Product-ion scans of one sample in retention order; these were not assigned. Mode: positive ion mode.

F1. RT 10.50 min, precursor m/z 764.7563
364.3612 5
366.3706 5
381.3848 10
383.3993 11
647.6396 100
665.6549 80
667.6053 4
707.5931 7
748.5251 23

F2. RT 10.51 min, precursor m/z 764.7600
364.3542 5
366.3692 5
381.3878 13
383.3986 7
647.6456 100
665.6489 74
707.6016 8
736.5142 4
736.5524 5

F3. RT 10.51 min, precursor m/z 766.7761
102.1284 87
381.3906 19
647.6475 100
648.6494 27
649.6544 58
665.6528 84
666.6526 32
667.6553 42
708.5934 38
708.6196 26

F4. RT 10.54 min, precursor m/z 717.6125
384.3276 73
385.3358 27
387.3456 27
401.3620 45
663.5873 43
665.6063 100
668.6129 57
681.5995 45
699.5825 36
701.6266 41

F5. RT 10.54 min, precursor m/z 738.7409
74.0971 7
381.4004 13
383.3919 10
383.4129 8
411.3484 6
550.5012 7
647.6269 64
647.6499 83
665.6514 100
720.6369 6

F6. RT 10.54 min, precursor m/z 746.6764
384.3284 35
401.3547 32
665.5954 100
669.6174 14
683.6064 20
687.6263 7
701.6199 46

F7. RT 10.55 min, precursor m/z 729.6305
401.3446 19
412.3521 23
429.3836 18
666.6046 40
667.6070 46
684.6196 48
693.6218 100
694.6406 37
711.6429 29
729.6199 23

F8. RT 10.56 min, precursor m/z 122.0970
53.0418 8
65.0408 5
66.0475 4
77.0402 26
79.0558 38
81.0710 5
106.0655 29
107.0735 18
120.0813 8
122.0968 100

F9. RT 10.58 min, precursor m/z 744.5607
283.2271 5
339.2912 5
384.3306 19
386.3407 29
401.3510 17
403.3649 15
547.4727 9
667.6108 100
685.6263 33

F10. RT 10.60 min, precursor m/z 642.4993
80.0511 6
276.2330 27
318.2778 24
360.3257 62
381.2888 8
563.4582 100

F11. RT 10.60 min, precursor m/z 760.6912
355.2964 8
384.3245 57
401.3505 44
665.5934 100
683.5949 14
683.6202 16
701.6113 50

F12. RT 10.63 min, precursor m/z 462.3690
109.0665 18
207.0371 6
341.0124 36
421.3483 100
429.1014 9
439.3556 5
445.0941 5

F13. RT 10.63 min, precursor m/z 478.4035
80.0508 100
107.0621 11
133.0647 6
237.1466 4

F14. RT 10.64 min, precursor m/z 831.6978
355.0575 8
411.3624 24
411.3775 6
411.4007 6
421.3426 64
421.3855 8
433.3470 100
831.6902 21

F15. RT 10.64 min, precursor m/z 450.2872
105.0680 10
107.0480 23
133.0639 100
135.0819 10
147.0788 39
163.0733 12
181.0821 48
223.1287 14
349.1611 9
433.2689 10

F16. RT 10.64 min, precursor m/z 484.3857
59.0533 6
89.0616 30
101.0605 30
133.0650 7
147.0795 5
177.1144 16
185.1867 22
327.2116 7
467.3328 26
467.3602 100

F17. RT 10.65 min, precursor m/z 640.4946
313.1814 14
339.1587 33
604.5938 12
605.4172 12
605.4539 100
605.5008 12
622.6032 20
623.4557 57
623.4757 81
623.5053 27

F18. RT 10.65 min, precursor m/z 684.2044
122.0960 14
221.0818 15
281.0491 18
341.0086 28
355.0728 36
384.3315 26
402.3586 18
429.0788 36
648.6402 34
666.5891 100

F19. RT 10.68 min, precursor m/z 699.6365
384.3208 31
399.3353 6
400.3379 8
400.3555 35
401.3523 16
417.3921 8
663.5756 11
663.6000 10
681.6273 100
682.6036 6

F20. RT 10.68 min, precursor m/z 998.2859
281.0490 25
341.0171 49
355.0685 99
371.0968 76
384.3259 76
401.3547 27
429.0837 60
445.1179 70
963.2369 25
998.2802 100

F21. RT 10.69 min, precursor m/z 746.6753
355.2989 5
384.3256 38
401.3528 30
665.5974 100
669.6126 6
683.5959 12
683.6219 7
701.6194 47
746.6740 8

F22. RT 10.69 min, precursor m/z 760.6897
384.3268 38
401.3550 31
665.5980 100
683.6082 25
701.6178 53
760.6894 12

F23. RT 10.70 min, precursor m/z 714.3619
107.0493 21
163.0761 56
386.3414 47
387.3402 23
669.6255 30
679.5956 24
696.6160 100
696.6501 100
697.6625 24
714.3582 46

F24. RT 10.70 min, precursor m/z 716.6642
384.3303 25
400.3558 36
401.3502 21
536.5033 28
554.5080 25
639.5880 14
667.6044 16
681.5876 16
681.6326 100
699.6460 21

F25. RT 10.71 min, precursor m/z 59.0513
41.0426 8
42.0126 11
43.0198 100
44.0276 11

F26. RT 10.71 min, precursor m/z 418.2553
46.0684 35
83.0529 8
101.0602 24
111.0461 30
129.0538 56
201.1127 100
401.2128 70
401.2398 14
401.3941 18
418.2492 19

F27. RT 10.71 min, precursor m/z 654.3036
107.0481 4
133.0666 3
145.0631 8
163.0745 17
201.0893 3
207.0935 4
325.1369 4
339.3033 4
619.5036 5
654.2963 100

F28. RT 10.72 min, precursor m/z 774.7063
74.0983 4
665.5911 11
701.6071 7
711.5699 5
750.5482 100

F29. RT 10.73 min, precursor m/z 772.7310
384.3214 16
386.3352 19
403.3712 21
412.3542 35
667.6200 30
695.6401 100
695.6683 43
713.6468 61
754.6019 23
772.7208 16

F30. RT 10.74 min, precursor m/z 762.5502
384.3257 15
385.3287 19
386.3331 11
402.3512 13
667.6008 68
681.5949 11
685.6125 17
703.6290 39
745.3672 16
762.5507 100

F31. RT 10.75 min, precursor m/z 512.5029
101.0614 6
181.0933 6
242.2454 19
252.2683 11
270.2758 22
288.2911 7
476.4857 11
494.4536 11
494.4878 100
512.4968 41

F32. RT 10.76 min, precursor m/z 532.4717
73.0341 4
85.1012 4
532.4756 100

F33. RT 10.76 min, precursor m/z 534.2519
60.0831 11
97.1019 4
155.0709 19
173.0777 51
250.2566 22
262.2512 31
517.2316 100

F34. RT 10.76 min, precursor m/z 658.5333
358.3094 8
359.3134 27
375.3271 9
376.3439 14
384.3264 19
385.3284 18
386.3362 11
402.3558 11
640.5787 100
641.5819 36

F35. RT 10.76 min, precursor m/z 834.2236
184.0718 13
223.0707 16
281.0506 26
355.0697 19
371.1008 19
386.3695 19
427.2999 12
445.1256 33
750.5340 16
834.2360 100

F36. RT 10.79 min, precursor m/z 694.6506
100.1101 5
109.0687 7
409.4172 7
410.4306 5
413.3781 100
641.6218 6
649.6537 6
649.6916 8
676.6226 6
676.6801 69

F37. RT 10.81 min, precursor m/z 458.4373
46.0683 8
71.0863 5
97.0663 11
109.0625 18
121.0663 12
209.1116 25
315.1812 100
315.2057 10
413.3784 92
441.3236 36

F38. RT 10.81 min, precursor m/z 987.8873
403.3615 8
435.3641 16
666.6070 12
667.6039 11
668.6340 11
669.6194 9
969.8585 7
969.9157 14
970.8900 9
987.8928 100

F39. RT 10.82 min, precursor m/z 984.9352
384.3251 18
385.3283 16
401.3513 24
402.3553 19
665.5947 55
666.5967 100
683.6042 7
684.6089 18
948.8492 19
966.8627 40

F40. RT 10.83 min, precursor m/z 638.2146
46.0684 15
356.3696 15
381.3938 8
382.3819 8
602.5990 9
603.4917 12
620.5646 10
620.6094 100
621.4907 31
638.2112 100

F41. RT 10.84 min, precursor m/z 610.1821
73.0483 11
147.0659 9
221.0843 29
266.9992 33
281.0514 30
326.9661 6
355.0695 100
400.9849 17
415.0380 8
610.1818 53

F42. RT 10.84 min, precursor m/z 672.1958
73.0487 14
80.0507 100
147.0651 19
159.0802 11
221.0844 35
266.9994 52
281.0538 51
355.0665 22
400.9825 20
654.6127 17

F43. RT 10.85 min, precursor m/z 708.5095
383.1386 5
439.2033 12
495.2650 52
551.3282 53
607.3901 66
663.4528 100
708.5082 59

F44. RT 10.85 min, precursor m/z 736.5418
74.0977 53
439.1966 34
439.2314 8
495.2653 85
551.3110 14
551.3399 33
607.3810 25
663.4550 20
708.6071 18
736.5414 100

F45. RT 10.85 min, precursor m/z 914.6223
207.1570 7
235.1544 11
252.1800 27
495.2636 12
551.3260 7
551.3427 9
607.3977 32
663.4500 100

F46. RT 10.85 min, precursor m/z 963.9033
381.3827 7
645.6262 61
663.6376 18
927.8842 5
945.8980 19
963.9030 100

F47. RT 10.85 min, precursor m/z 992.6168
330.1731 8
381.3842 9
495.2607 5
551.3315 5
607.3889 15
645.6259 38
663.4550 100
680.4805 9
945.8849 6
963.8867 8

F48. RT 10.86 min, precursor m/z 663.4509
327.0750 8
383.1362 17
439.1970 40
495.2583 100
496.2662 24
551.3216 96
552.3325 16
607.3826 76
663.4440 53

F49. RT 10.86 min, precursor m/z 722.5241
60.0830 5
439.1979 6
495.2676 25
551.3291 28
607.3885 38
663.4492 71
685.4313 45
722.5256 100

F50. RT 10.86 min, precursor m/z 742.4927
80.0507 100
439.2023 7
495.2649 30
551.3289 30
607.3917 41
663.4526 75
742.4937 69

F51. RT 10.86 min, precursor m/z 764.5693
80.0507 6
102.1292 100
383.1497 4
439.1982 9
495.2682 34
551.3254 20
607.3660 6
607.4009 22
663.4479 31
764.5662 39

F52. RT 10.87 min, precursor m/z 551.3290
327.0780 43
383.1221 6
383.1422 33
439.2022 73
495.2640 100
551.3345 90

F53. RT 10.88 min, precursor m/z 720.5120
299.2591 24
384.3262 100
386.3369 18
523.4684 22
665.5822 20
667.6028 100
685.6073 69
703.6085 23
703.6362 34
720.5039 17

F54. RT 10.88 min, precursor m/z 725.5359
496.2724 11
497.2813 9
553.3326 17
608.3844 11
609.4010 17
664.4558 10
665.4587 31
666.4525 8
685.4384 100
725.5444 8

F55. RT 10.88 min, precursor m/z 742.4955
80.0506 100
439.2025 5
495.2640 24
551.3271 29
607.3892 35
663.4521 65
685.4330 5
742.4938 61

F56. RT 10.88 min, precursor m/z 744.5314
80.0511 100
81.0543 23
495.2668 31
551.3257 20
553.3345 22
608.3932 14
609.3945 33
664.4546 16
665.4561 74
686.4373 24

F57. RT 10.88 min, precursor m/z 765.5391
102.1286 100
103.1326 10
495.2666 9
496.2624 9
551.3323 10
552.3340 15
607.3956 7
608.3869 16
663.4515 6
664.4572 48

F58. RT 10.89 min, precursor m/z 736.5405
74.0985 37
386.3384 6
495.2648 5
551.3279 5
663.4434 12
685.4308 100

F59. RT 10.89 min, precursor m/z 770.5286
108.0812 41
495.2643 14
685.4312 100
686.4268 6
702.4128 6
736.6291 12
770.5334 11

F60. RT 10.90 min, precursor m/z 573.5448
253.2725 6
264.2658 11
265.2699 7
266.2584 9
282.2799 19
283.2786 25
301.2917 11
519.4970 9
537.5044 28
555.5100 100

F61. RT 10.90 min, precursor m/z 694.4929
383.1370 9
439.2045 14
495.2626 52
497.2633 8
551.3022 10
551.3263 18
607.3906 45
663.4456 100
676.6733 25
694.4942 21

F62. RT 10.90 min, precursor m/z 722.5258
60.0825 6
439.2029 8
495.2657 28
551.3287 33
607.3881 43
663.4533 76
722.5256 100

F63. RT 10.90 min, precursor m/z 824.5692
162.1235 31
439.1989 54
495.2686 100
551.3193 37
607.3495 31
607.3757 35
607.3945 27
663.4336 20
722.5225 42
824.5737 27

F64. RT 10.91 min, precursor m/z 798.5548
91.0541 8
121.0901 5
136.0766 6
136.1118 100
495.2628 12
551.3265 14
607.3920 20
663.4517 53
686.4384 6
735.6360 33

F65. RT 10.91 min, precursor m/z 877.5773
214.2529 74
215.0865 35
215.1246 100
215.2534 23
495.2737 9
608.4196 11
663.4471 9
664.4526 18
798.5349 10
877.5865 8

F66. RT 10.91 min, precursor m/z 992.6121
330.1693 9
551.3225 8
607.3878 21
663.4503 100
680.4770 11

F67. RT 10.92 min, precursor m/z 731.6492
384.3214 12
385.3297 11
401.3576 9
402.3560 11
414.3693 8
415.3791 19
495.2658 17
668.6203 10
696.6451 100
714.6526 35

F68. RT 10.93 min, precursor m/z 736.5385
74.0977 100
495.2637 6
551.3305 4
607.3960 5
663.4529 20
683.5928 8
736.5297 86

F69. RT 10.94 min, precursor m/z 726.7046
381.3842 17
645.6292 67
663.6301 18
681.6470 53
685.4330 100
686.4393 14

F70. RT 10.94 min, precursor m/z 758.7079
384.3240 14
401.3526 15
414.3748 27
431.4013 11
695.6409 100
695.6976 8
713.6261 7
713.6531 23
726.6063 5
758.7121 10

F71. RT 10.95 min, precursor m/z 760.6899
355.3047 7
384.3246 39
401.3510 33
414.3753 8
665.5943 100
683.5966 22
697.6550 6
701.6179 51
760.6818 16

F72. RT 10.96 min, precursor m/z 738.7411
74.0986 5
381.3871 8
411.4268 11
549.4968 6
647.6451 9
665.6577 4
675.6758 100
693.6890 60

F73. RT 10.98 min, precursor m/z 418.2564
46.0690 43
83.0480 17
101.0597 23
111.0444 34
129.0554 45
201.1141 100
255.1728 20
329.1537 25
401.2141 86
418.2590 63

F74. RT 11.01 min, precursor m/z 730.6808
355.3005 8
384.3291 51
386.3401 35
401.3525 26
403.3683 17
414.3690 18
667.6091 100
685.6203 42
695.6380 59
713.6467 19

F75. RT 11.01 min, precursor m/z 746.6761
285.2403 16
339.2884 15
384.3251 29
401.3506 29
549.4829 28
665.5923 100
683.6028 21
701.6149 44

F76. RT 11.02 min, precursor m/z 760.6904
355.2966 6
384.3246 44
401.3512 32
665.5970 100
683.5992 23
701.6163 55
760.6935 13

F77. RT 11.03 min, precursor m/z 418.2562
46.0694 30
55.0555 8
101.0601 20
111.0446 48
129.0548 40
136.1149 6
183.1019 35
201.1131 100
329.1642 10
401.2145 75

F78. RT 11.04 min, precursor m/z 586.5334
60.0476 5
89.0617 17
105.0679 13
133.0812 7
145.0651 12
281.2401 5
296.3000 6
568.5277 54
569.4136 100
586.5300 23

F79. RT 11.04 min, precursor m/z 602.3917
57.0354 5
75.0465 18
93.0543 46
177.1159 5
227.0140 6
359.3571 100
398.3807 8
405.3489 8
567.4818 19

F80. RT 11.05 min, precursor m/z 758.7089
74.0979 20
384.3336 12
401.3481 16
667.6188 25
685.6509 16
695.6490 100
713.6441 40
723.6812 17
740.5731 22
740.6154 17

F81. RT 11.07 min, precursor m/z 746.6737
285.2407 9
339.2890 6
384.3256 38
401.3508 32
549.4874 13
665.5957 100
683.6054 21
701.6161 55
746.6728 8

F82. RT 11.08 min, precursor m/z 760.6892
384.3247 29
401.3521 26
665.5977 100
666.6019 4
683.6088 24
701.6124 60
723.5990 62

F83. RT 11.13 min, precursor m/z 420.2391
73.0637 40
105.0732 39
107.0496 48
119.0485 13
133.0651 100
147.1056 21
149.0214 21
163.0793 33
215.1471 34
335.1316 32

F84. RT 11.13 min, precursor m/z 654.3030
107.0503 6
121.0661 6
133.0666 11
145.0675 10
163.0779 15
171.0714 6
189.0960 7
263.1019 5
636.5731 9
654.2965 100

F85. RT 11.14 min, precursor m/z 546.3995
45.0370 7
85.1053 10
133.0856 42
181.0834 7
209.1165 24
247.2013 17
403.2324 22
511.4290 12
529.3813 100
546.3949 92

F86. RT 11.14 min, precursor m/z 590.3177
129.0541 9
133.0894 7
165.0868 5
173.0831 23
201.1128 8
373.1651 7
373.1934 15
573.2836 100
573.3699 9
573.4153 52

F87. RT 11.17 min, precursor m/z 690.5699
96.0879 14
164.0878 47
195.0346 41
352.2509 55
401.3683 59
435.0718 15
511.5034 100
561.4773 35
637.5533 56
655.5777 19

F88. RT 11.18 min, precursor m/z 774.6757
74.0981 6
384.3282 6
401.3525 4
665.6005 15
667.6060 2
683.6005 4
693.6259 3
701.6258 10
729.6481 2
774.6766 100

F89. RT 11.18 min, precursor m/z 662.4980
136.0608 38
283.2542 2
291.2278 2
662.4952 100

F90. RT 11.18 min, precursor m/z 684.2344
73.0481 10
147.0659 11
207.0323 17
221.0846 26
266.9985 15
281.0504 16
341.0170 92
355.0696 48
400.9827 9
429.0884 100

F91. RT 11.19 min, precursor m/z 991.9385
645.6271 32
645.6476 9
673.6434 31
673.6688 100
691.6618 7
691.6896 9
724.6038 7
955.9151 17
973.9472 8
973.9696 8

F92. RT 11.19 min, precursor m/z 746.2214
384.3256 36
401.3519 29
665.5957 100
683.6047 21
701.6180 51

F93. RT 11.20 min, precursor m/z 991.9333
381.3849 7
384.3224 28
401.3410 10
409.4137 6
645.6245 37
663.6257 10
665.5900 14
673.6626 67
973.9224 21
991.9302 100

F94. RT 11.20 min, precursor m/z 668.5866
385.3227 8
386.3404 16
387.3565 11
402.3609 9
404.3650 6
512.4329 7
650.5607 58
650.6355 13
650.6585 25
668.5831 100

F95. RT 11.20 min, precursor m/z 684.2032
147.0656 7
207.0315 9
221.0836 18
266.9988 11
281.0504 10
341.0183 66
355.0701 35
400.9836 7
429.0876 72
684.2017 100

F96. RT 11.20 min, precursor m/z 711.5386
266.9962 10
341.0153 24
355.0639 11
382.3859 15
647.6255 13
648.6325 31
648.6567 41
666.6373 11
666.6625 28
711.5405 100

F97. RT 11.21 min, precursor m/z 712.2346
331.2214 9
383.3954 10
645.6220 13
648.6506 40
649.6496 10
659.5657 10
667.6633 13
694.5677 14
695.5322 14
712.2391 100

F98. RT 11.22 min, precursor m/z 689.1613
342.0195 45
343.0100 41
344.0216 50
357.0674 46
358.0690 100
388.3398 48
432.0926 62
654.5242 46
654.5980 40
671.6265 94

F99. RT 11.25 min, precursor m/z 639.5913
265.2560 52
283.2614 100
339.3283 56
354.2493 27
358.3140 62
384.3250 53
594.5887 50
621.6124 67
622.4938 51
639.5822 100

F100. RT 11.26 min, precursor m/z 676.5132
136.0620 34
359.3204 4
386.3291 4
402.3423 4
535.5085 9
641.5461 4
641.5817 15
659.4403 7
659.6028 9
676.5169 100

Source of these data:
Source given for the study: unidentified soil organisms
Mass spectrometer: TripleTOF 5600
Study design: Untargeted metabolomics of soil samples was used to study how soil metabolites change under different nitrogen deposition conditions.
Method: positive mode, TripleTOF 5600
Material: soil
Dataset: Nitrogen deposition soil samples
